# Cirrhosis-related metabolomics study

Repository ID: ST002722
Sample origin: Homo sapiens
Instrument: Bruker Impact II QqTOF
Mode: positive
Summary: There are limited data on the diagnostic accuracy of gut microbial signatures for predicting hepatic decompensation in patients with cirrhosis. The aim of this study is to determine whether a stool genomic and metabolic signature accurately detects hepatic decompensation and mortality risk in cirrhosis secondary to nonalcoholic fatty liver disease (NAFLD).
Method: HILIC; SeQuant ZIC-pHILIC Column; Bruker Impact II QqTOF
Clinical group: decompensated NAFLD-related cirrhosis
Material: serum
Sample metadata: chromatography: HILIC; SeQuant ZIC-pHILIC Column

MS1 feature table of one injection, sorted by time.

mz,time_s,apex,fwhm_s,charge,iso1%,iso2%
893.019,1057,1.8e3,36,3,108,-
948.024,1057,1.6e3,30,-,-,-
838.349,1057,1.5e3,33,-,-,-
205.005,1057,1.5e3,42,-,-,-
682.020,1057,1.3e3,40,-,-,-
865.684,1057,1.2e3,39,3,84,-
993.515,1057,1.2e3,45,2,146,-
283.014,1057,1.0e3,39,-,-,-
838.684,1057,9.9e2,39,-,-,-
943.013,1057,9.3e2,45,3,109,-
1003.025,1057,8.0e2,33,-,-,-
269.211,1057,8.0e2,22,-,-,-
839.019,1057,7.5e2,36,-,-,-
998.014,1057,6.5e2,37,-,-,-
201.010,1057,6.4e2,33,-,-,-
843.232,1057,3.7e2,12,-,-,-
997.688,1061,8.8e2,33,-,-,-
755.515,1061,7.5e2,37,-,-,-
833.677,1061,7.3e2,37,3,90,-
919.511,1061,6.7e2,42,-,-,-
119.008,1061,5.5e2,48,-,-,-
707.997,1061,5.4e2,30,-,-,-
829.506,1064,1.7e3,51,-,-,-
529.023,1064,7.8e2,37,-,-,-
625.988,1064,6.3e2,24,-,-,-
789.994,1064,5.0e2,36,-,-,-
894.023,1064,4.9e2,24,-,-,-
590.003,1066,2.3e3,45,2,37,-
256.987,1066,6.6e2,24,-,-,-
938.341,1066,5.8e2,24,-,-,-
883.680,1066,5.4e2,18,-,-,-
788.504,1069,1.8e3,54,-,-,-
707.005,1069,8.0e2,33,-,-,-
420.994,1069,8.0e2,48,-,-,-
337.990,1069,5.7e2,27,-,-,-
862.997,1072,1.3e3,54,-,-,-
903.991,1072,8.2e2,36,-,-,-
657.988,1072,6.0e2,17,-,-,-
146.018,1072,5.9e2,42,-,-,-
986.014,1075,8.2e2,21,-,-,-
